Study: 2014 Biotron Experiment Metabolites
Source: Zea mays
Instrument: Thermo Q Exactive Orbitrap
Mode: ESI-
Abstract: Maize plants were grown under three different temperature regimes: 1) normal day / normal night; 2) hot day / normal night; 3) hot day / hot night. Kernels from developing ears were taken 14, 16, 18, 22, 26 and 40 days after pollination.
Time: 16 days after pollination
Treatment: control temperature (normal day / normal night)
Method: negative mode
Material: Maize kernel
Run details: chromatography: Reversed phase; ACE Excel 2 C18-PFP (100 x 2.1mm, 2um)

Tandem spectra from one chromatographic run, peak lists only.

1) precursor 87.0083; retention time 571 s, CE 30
Product m/z | Height
50.5882 | 34
50.6796 | 37
59.0133 | 43
68.2584 | 40
69.7723 | 34
87.0082 | 999

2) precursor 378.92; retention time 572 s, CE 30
Product m/z | Height
146.9612 | 79
174.9559 | 999

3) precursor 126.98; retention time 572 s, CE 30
Product m/z | Height
82.9453 | 24
82.9888 | 999
91.9442 | 22
92.1110 | 33
98.9843 | 44
114.9516 | 21
126.9795 | 137

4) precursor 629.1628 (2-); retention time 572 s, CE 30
Product m/z | Height
160.0405 | 173
162.0560 | 437
188.0354 | 461
206.0452 | 999
248.0562 | 84
410.1098 | 55
602.2095 | 57
761.1982 | 77
983.6577 | 57
1202.9805 | 55

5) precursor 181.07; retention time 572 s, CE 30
Product m/z | Height
59.0131 | 22
68.9951 | 90
86.9859 | 141
92.9194 | 33
92.9933 | 39
101.0239 | 22
112.9858 | 999
113.9891 | 26
136.9835 | 197
181.0719 | 58

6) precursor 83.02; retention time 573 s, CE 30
Product m/z | Height
60.9453 | 902
72.2219 | 999
75.3958 | 967

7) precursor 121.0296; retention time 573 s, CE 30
Product m/z | Height
50.3981 | 79
50.6721 | 88
54.3461 | 88
58.5112 | 73
65.3814 | 81
92.1628 | 94
116.6443 | 98
121.0297 | 999

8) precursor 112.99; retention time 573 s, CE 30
Product m/z | Height
68.9951 | 999
84.9902 | 50

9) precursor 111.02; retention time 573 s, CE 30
Product m/z | Height
59.0131 | 999
83.0132 | 94
111.0196 | 874

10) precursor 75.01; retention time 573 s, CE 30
Product m/z | Height
50.1964 | 13
50.8963 | 14
72.9924 | 24
75.0082 | 999

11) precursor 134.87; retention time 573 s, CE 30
Product m/z | Height
134.0472 | 280
134.8652 | 999
135.0199 | 46
135.0302 | 26
135.0436 | 25

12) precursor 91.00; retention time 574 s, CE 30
Product m/z | Height
52.3015 | 890
52.9127 | 905
65.7106 | 999
77.1710 | 852
82.7681 | 897

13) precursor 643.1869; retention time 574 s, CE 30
Product m/z | Height
133.0566 | 31
160.0170 | 105
175.0404 | 999
176.0434 | 30
193.0510 | 28
210.7836 | 36
248.9622 | 27
304.6755 | 32
341.1060 | 38
383.1173 | 42

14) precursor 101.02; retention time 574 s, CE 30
Product m/z | Height
59.0129 | 500
64.9205 | 506
73.0288 | 999

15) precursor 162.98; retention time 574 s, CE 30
Product m/z | Height
94.9945 | 55
118.9928 | 999
138.8869 | 25
162.9827 | 40

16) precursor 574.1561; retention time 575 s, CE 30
Product m/z | Height
52.0557 | 41
94.0860 | 51
162.0563 | 405
188.0347 | 60
201.1211 | 46
205.0507 | 55
206.0454 | 999
298.7243 | 44
396.7415 | 42
401.2849 | 40

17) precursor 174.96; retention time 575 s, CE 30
Product m/z | Height
118.9660 | 106
146.9613 | 999
174.9561 | 93

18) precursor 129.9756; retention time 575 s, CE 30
Product m/z | Height
61.9877 | 999
84.9846 | 111
85.0291 | 21
87.0448 | 22
102.9885 | 37

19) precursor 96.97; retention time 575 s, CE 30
Product m/z | Height
78.9585 | 999
96.9694 | 186

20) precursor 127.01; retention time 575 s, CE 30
Product m/z | Height
82.9455 | 39
82.9889 | 999
98.9841 | 55

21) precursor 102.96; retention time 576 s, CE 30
Product m/z | Height
59.0130 | 999
74.9614 | 934
81.9190 | 181

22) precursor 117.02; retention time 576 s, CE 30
Product m/z | Height
71.0133 | 69
73.0289 | 999
75.0079 | 100
99.0080 | 83
99.9253 | 616
100.9262 | 62
117.0195 | 359

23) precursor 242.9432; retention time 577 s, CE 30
Product m/z | Height
146.9613 | 755
174.9561 | 999

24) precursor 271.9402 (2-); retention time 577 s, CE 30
Product m/z | Height
50.0368 | 109
61.8672 | 109
78.9584 | 999
84.0674 | 119
111.0203 | 960
270.3439 | 118
274.4266 | 133
314.1082 | 124

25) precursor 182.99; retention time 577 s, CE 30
Product m/z | Height
68.9951 | 280
112.9854 | 999
113.9890 | 29

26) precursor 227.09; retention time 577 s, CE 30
Product m/z | Height
78.9585 | 136
130.9833 | 625
136.9326 | 57
139.1128 | 999
158.9787 | 577
159.9800 | 53
164.9271 | 311
180.9249 | 213
181.0721 | 468
183.1023 | 60

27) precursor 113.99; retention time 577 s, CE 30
Product m/z | Height
68.9950 | 999
69.9984 | 21
84.9901 | 45

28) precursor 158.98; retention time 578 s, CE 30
Product m/z | Height
78.9584 | 30
102.9884 | 273
130.9834 | 999
131.9848 | 117
158.9787 | 31

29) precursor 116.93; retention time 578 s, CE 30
Product m/z | Height
52.0117 | 9
73.0289 | 123
73.9540 | 9
99.9255 | 119
116.9284 | 999

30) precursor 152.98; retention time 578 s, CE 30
Product m/z | Height
64.9983 | 211
108.9886 | 999
109.0295 | 145
112.9855 | 68
135.0086 | 28
152.9782 | 252

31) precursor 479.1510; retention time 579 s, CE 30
Product m/z | Height
59.0131 | 41
71.0131 | 47
89.0238 | 77
112.9858 | 83
131.0350 | 32
293.1377 | 31
343.1752 | 51
365.1569 | 999
366.1617 | 99
411.1592 | 31

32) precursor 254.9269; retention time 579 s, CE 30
Product m/z | Height
50.9547 | 39
78.9586 | 439
112.9854 | 80
174.0083 | 44
186.9407 | 999
212.8613 | 44

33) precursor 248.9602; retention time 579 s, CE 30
Product m/z | Height
112.9857 | 999
154.9734 | 80
180.9238 | 33

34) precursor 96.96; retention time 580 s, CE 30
Product m/z | Height
78.9585 | 999
96.9599 | 349

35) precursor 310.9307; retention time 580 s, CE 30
Product m/z | Height
146.9614 | 223
174.9561 | 999

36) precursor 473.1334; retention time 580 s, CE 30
Product m/z | Height
94.9971 | 32
309.6622 | 33
424.6898 | 40
427.1304 | 999
428.1339 | 151
429.6915 | 42

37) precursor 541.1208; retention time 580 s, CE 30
Product m/z | Height
115.8668 | 37
174.9559 | 65
427.1297 | 999
428.1336 | 50

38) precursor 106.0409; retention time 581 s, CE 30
Product m/z | Height
71.6330 | 417
72.5548 | 457
106.0409 | 999

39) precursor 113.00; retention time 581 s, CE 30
Product m/z | Height
68.9951 | 999
84.9902 | 46

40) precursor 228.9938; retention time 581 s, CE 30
Product m/z | Height
68.9948 | 74
112.9857 | 999
132.9818 | 58
132.9918 | 60
182.9890 | 356

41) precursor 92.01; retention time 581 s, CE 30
Product m/z | Height
51.2302 | 163
63.0050 | 187
65.0137 | 999
65.5669 | 166

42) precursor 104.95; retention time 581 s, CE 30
Product m/z | Height
56.5151 | 653
69.1578 | 681
76.9583 | 999

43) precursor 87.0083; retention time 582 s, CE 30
Product m/z | Height
59.0130 | 54
74.6209 | 46
87.0083 | 999

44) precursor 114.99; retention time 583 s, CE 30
Product m/z | Height
68.9950 | 999
69.9984 | 571
102.9884 | 136

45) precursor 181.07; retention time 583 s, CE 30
Product m/z | Height
68.9951 | 98
86.9859 | 153
92.9194 | 32
92.9934 | 31
101.0240 | 22
112.9858 | 999
113.9893 | 24
136.9098 | 21
136.9835 | 168
181.0722 | 50

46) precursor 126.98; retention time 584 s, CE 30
Product m/z | Height
59.9302 | 22
68.9597 | 23
75.9876 | 25
82.9889 | 999
83.0499 | 32
95.9448 | 26
98.9841 | 43
126.9796 | 127

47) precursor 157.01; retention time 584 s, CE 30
Product m/z | Height
89.0240 | 999
90.0268 | 22
96.9690 | 84

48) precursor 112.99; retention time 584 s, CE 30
Product m/z | Height
68.9951 | 999
84.9904 | 51

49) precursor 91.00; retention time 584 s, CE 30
Product m/z | Height
77.0871 | 955
78.0881 | 999
82.8522 | 896

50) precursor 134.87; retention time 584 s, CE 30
Product m/z | Height
56.7654 | 986
59.4888 | 859
90.6064 | 913
112.2023 | 999

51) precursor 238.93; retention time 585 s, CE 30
Product m/z | Height
78.9585 | 98
102.9566 | 999
112.9858 | 114
158.9254 | 405
171.1024 | 230
237.2831 | 22

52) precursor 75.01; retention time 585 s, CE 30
Product m/z | Height
59.1041 | 14
72.9923 | 25
75.0082 | 999

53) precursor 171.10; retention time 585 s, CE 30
Product m/z | Height
76.9569 | 62
98.9566 | 137
102.9564 | 731
103.0392 | 75
112.9853 | 152
114.9517 | 49
126.9520 | 73
127.0763 | 303
142.9462 | 180
171.1023 | 999

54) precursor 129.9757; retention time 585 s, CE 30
Product m/z | Height
61.9877 | 999
84.9846 | 78
85.0288 | 33
87.0447 | 36
102.9883 | 33

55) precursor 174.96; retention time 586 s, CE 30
Product m/z | Height
118.9660 | 98
146.9613 | 999
147.9651 | 22
174.9561 | 96

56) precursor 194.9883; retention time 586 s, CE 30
Product m/z | Height
61.8968 | 40
91.9830 | 43
92.9286 | 182
94.0989 | 43
126.9797 | 496
130.9926 | 999

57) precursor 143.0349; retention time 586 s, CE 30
Product m/z | Height
57.0569 | 42
70.8763 | 43
75.0081 | 962
78.9584 | 291
85.0288 | 64
96.9695 | 999
98.9067 | 61

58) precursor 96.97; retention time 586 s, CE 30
Product m/z | Height
78.9585 | 999
96.9694 | 188

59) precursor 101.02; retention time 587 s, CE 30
Product m/z | Height
57.0337 | 482
61.9874 | 660
73.0290 | 999
101.0240 | 987

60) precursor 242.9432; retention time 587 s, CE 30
Product m/z | Height
146.9613 | 749
174.9561 | 999
175.9599 | 24

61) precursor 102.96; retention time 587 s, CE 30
Product m/z | Height
59.0130 | 360
61.9877 | 352
74.9611 | 999

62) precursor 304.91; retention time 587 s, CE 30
Product m/z | Height
71.0133 | 32
146.9610 | 449
164.0837 | 23
165.0921 | 135
174.9559 | 999
180.0427 | 50
193.1234 | 43
237.1135 | 113

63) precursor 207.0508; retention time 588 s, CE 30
Product m/z | Height
59.0130 | 155
73.0289 | 337
85.0291 | 44
101.0244 | 69
103.9205 | 44
139.0015 | 59
159.9512 | 52
161.0454 | 999
173.1920 | 36

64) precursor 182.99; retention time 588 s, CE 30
Product m/z | Height
68.9951 | 250
112.9854 | 999
113.9890 | 25

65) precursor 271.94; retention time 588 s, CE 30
Product m/z | Height
70.0079 | 141
78.9585 | 999
111.0198 | 782
158.9512 | 202

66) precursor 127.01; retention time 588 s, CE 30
Product m/z | Height
54.9504 | 28
82.9889 | 999
98.9837 | 43

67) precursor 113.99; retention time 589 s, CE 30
Product m/z | Height
68.9951 | 999
69.9984 | 21
84.9904 | 54

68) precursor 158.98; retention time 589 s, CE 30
Product m/z | Height
59.0130 | 144
78.9584 | 56
102.9884 | 360
103.9891 | 30
114.9891 | 23
130.9837 | 999
131.9845 | 139
158.9789 | 58

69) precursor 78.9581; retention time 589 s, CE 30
Product m/z | Height
50.5391 | 22
54.3577 | 22
78.9585 | 999

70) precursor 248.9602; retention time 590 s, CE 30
Product m/z | Height
112.9858 | 999
154.9733 | 82
180.9237 | 35

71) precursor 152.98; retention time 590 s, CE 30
Product m/z | Height
64.9980 | 115
68.9950 | 35
108.9887 | 999
109.0295 | 90
112.9853 | 43
135.0086 | 23
152.9785 | 234

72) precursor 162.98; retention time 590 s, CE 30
Product m/z | Height
94.9946 | 49
118.9928 | 999

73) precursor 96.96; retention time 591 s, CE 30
Product m/z | Height
78.9585 | 999
96.9598 | 369

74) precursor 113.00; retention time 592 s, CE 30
Product m/z | Height
68.9951 | 999
84.9904 | 47

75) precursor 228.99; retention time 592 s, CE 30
Product m/z | Height
68.9950 | 105
92.9277 | 22
112.9857 | 999
132.9809 | 55
132.9923 | 54
182.9888 | 393

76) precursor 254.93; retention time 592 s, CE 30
Product m/z | Height
59.0130 | 84
78.9585 | 389
85.0298 | 39
106.0343 | 36
112.9858 | 62
124.9835 | 65
186.9409 | 999

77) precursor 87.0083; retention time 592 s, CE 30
Product m/z | Height
82.3469 | 33
85.1487 | 36
87.0082 | 999

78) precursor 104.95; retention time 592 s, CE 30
Product m/z | Height
60.7221 | 658
76.9583 | 999
91.5100 | 966

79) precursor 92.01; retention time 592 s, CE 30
Product m/z | Height
50.0785 | 193
65.0139 | 999
66.0087 | 187
86.0933 | 197

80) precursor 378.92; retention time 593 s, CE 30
Product m/z | Height
146.9612 | 86
174.9560 | 999

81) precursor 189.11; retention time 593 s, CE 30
Product m/z | Height
78.9585 | 41
100.9532 | 172
101.9514 | 23
144.9431 | 48
146.0614 | 22
171.1027 | 999
172.1064 | 47

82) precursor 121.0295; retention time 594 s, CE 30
Product m/z | Height
61.2056 | 68
62.1586 | 69
94.0297 | 154
121.0297 | 999

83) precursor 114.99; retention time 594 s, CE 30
Product m/z | Height
68.9949 | 999
69.9984 | 628
72.0450 | 138
102.9888 | 154
106.0042 | 151

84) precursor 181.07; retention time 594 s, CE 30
Product m/z | Height
68.9951 | 85
86.9859 | 146
92.9195 | 33
92.9934 | 31
112.9854 | 999
113.9889 | 22
136.9097 | 21
136.9835 | 144
181.0720 | 56

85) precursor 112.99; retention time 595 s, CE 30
Product m/z | Height
68.9951 | 999
84.9899 | 38

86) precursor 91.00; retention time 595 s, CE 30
Product m/z | Height
64.7768 | 999
68.1703 | 906
72.0911 | 953

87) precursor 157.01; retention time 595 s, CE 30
Product m/z | Height
89.0240 | 999
128.9006 | 27

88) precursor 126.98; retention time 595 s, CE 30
Product m/z | Height
82.9889 | 999
92.1040 | 27
109.1047 | 26
126.9796 | 153

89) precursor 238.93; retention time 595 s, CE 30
Product m/z | Height
63.0519 | 21
78.9584 | 114
102.9564 | 999
112.9857 | 102
142.0633 | 26
158.9247 | 322
171.1026 | 244

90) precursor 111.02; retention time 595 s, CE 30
Product m/z | Height
59.0130 | 999
66.9939 | 83
67.0183 | 91
68.0134 | 89
83.0137 | 63
111.0197 | 660

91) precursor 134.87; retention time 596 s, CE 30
Product m/z | Height
62.0087 | 909
73.9352 | 934
93.0195 | 999
107.0362 | 973

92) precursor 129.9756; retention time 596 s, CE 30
Product m/z | Height
61.9877 | 999
84.9846 | 100
87.0451 | 30
102.9884 | 68

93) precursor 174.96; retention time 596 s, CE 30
Product m/z | Height
118.9663 | 108
146.9613 | 999
147.9650 | 25
174.9561 | 95

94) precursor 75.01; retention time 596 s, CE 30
Product m/z | Height
54.8811 | 12
55.2796 | 12
72.9924 | 56
75.0082 | 999

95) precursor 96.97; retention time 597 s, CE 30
Product m/z | Height
78.9585 | 999
96.9694 | 195

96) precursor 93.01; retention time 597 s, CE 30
Product m/z | Height
65.0139 | 999
66.0094 | 539
83.9804 | 521

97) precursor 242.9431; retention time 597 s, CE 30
Product m/z | Height
118.9659 | 22
146.9613 | 814
174.9561 | 999
175.9593 | 25

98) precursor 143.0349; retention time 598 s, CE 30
Product m/z | Height
59.0332 | 42
63.0332 | 39
65.9741 | 40
71.0128 | 61
75.0081 | 835
78.9584 | 250
85.0291 | 49
96.9695 | 999
106.1246 | 46
143.0359 | 44

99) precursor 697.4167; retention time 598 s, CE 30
Product m/z | Height
71.0132 | 999
89.1434 | 723
116.6362 | 897
157.9497 | 773
291.5310 | 686

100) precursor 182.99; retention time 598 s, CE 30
Product m/z | Height
68.9951 | 264
112.9854 | 999
113.9893 | 22

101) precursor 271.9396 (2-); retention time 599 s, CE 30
Product m/z | Height
66.0597 | 207
78.9585 | 870
79.5597 | 210
111.0197 | 999
273.4520 | 244
300.8202 | 306
334.6379 | 237

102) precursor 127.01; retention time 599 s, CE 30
Product m/z | Height
50.0193 | 24
56.9965 | 30
57.0228 | 30
82.9889 | 999
85.0163 | 28
92.9177 | 28

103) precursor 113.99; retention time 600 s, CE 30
Product m/z | Height
68.9950 | 999
69.9985 | 24
84.9903 | 43

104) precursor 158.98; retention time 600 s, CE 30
Product m/z | Height
78.9585 | 28
102.9884 | 286
103.9900 | 28
130.9837 | 999
131.9845 | 132

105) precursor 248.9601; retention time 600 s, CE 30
Product m/z | Height
112.9858 | 999
154.9734 | 78
180.9240 | 25

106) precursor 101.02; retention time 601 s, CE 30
Product m/z | Height
57.0335 | 971
59.0130 | 918
61.9876 | 904
73.0288 | 999
92.1032 | 736

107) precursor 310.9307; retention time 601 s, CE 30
Product m/z | Height
146.9614 | 201
174.9561 | 999

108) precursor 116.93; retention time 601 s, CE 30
Product m/z | Height
73.0289 | 149
99.9256 | 143
116.9284 | 999

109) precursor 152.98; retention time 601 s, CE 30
Product m/z | Height
64.9982 | 154
108.9887 | 999
109.0292 | 130
112.9854 | 95
128.0080 | 21
135.0091 | 23
149.1888 | 25
152.9785 | 258

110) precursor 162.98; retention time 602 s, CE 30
Product m/z | Height
61.9878 | 26
94.9948 | 58
96.0093 | 32
118.9928 | 999
162.9822 | 33

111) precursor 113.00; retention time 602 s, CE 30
Product m/z | Height
68.9951 | 999
84.9900 | 51

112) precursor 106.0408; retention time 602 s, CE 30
Product m/z | Height
55.0136 | 457
55.0411 | 398
56.0527 | 472
65.0139 | 645
106.0410 | 999

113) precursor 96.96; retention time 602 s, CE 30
Product m/z | Height
78.9585 | 999
96.9599 | 371

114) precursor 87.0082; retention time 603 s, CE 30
Product m/z | Height
50.0009 | 41
54.2279 | 39
75.1507 | 43
87.0082 | 999

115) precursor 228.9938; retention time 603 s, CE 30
Product m/z | Height
68.9951 | 88
112.9854 | 999
132.9922 | 58
182.9889 | 364

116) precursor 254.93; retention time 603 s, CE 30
Product m/z | Height
78.9586 | 313
112.9857 | 59
115.8428 | 32
122.9583 | 32
186.9406 | 999
200.9217 | 37
216.0710 | 34

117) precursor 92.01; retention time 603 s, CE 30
Product m/z | Height
65.0137 | 999
72.9927 | 192

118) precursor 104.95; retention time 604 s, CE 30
Product m/z | Height
73.6181 | 831
80.5918 | 999
